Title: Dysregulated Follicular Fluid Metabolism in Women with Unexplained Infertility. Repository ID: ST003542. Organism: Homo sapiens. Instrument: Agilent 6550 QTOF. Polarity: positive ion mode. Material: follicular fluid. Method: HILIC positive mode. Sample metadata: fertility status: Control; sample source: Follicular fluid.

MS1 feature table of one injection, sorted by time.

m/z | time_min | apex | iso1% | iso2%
308.0888 | 12.45 | 1.1e4 | - | -
418.0760 | 12.45 | 1.0e4 | - | -
268.1045 | 12.45 | 4.7e3 | - | -
123.0540 | 12.45 | 4.3e3 | - | -
238.1094 | 12.45 | 3.1e3 | - | -
420.2296 | 12.45 | 1.6e3 | - | -
111.0792 | 12.50 | 2.1e3 | - | -
262.1262 | 12.57 | 7.6e3 | - | -
477.2581 | 12.57 | 2.4e3 | - | -
441.2369 | 12.57 | 2.2e3 | - | -
130.0864 | 12.57 | 2.1e3 | - | -
231.0786 | 12.57 | 2.1e3 | - | -
317.1904 | 12.57 | 1.7e3 | - | -
260.1215 | 12.63 | 1.0e4 | - | -
341.1364 | 12.63 | 3.5e3 | - | -
158.0615 | 12.63 | 2.8e3 | - | -
100.1108 | 12.63 | 2.0e3 | - | -
564.3520 | 12.63 | 1.8e3 | - | -
118.0004 | 12.69 | 2.6e3 | - | -
552.2819 | 12.69 | 1.9e3 | - | -
121.0747 | 12.69 | 1.6e3 | - | -
296.1281 | 12.74 | 7.6e3 | - | -
511.2554 | 12.74 | 2.0e3 | - | -
363.0989 | 12.74 | 1.8e3 | - | -
681.3570 | 12.74 | 1.6e3 | - | -
347.1394 | 12.80 | 4.0e3 | - | -
396.1796 | 12.80 | 2.3e3 | - | -
258.1346 | 12.80 | 2.1e3 | - | -
618.3219 | 12.80 | 1.7e3 | - | -
147.0460 | 12.86 | 8.4e3 | - | -
174.0854 | 12.86 | 8.2e3 | - | -
190.1066 | 12.86 | 2.8e3 | - | -
495.2892 | 12.86 | 2.5e3 | - | -
200.0955 | 12.86 | 2.3e3 | - | -
405.1761 | 12.86 | 2.2e3 | - | -
383.1963 | 12.86 | 2.0e3 | - | -
533.3069 | 12.86 | 1.7e3 | - | -
200.1375 | 12.86 | 1.6e3 | - | -
178.0594 | 12.92 | 9.9e3 | - | -
220.0799 | 12.92 | 5.2e3 | - | -
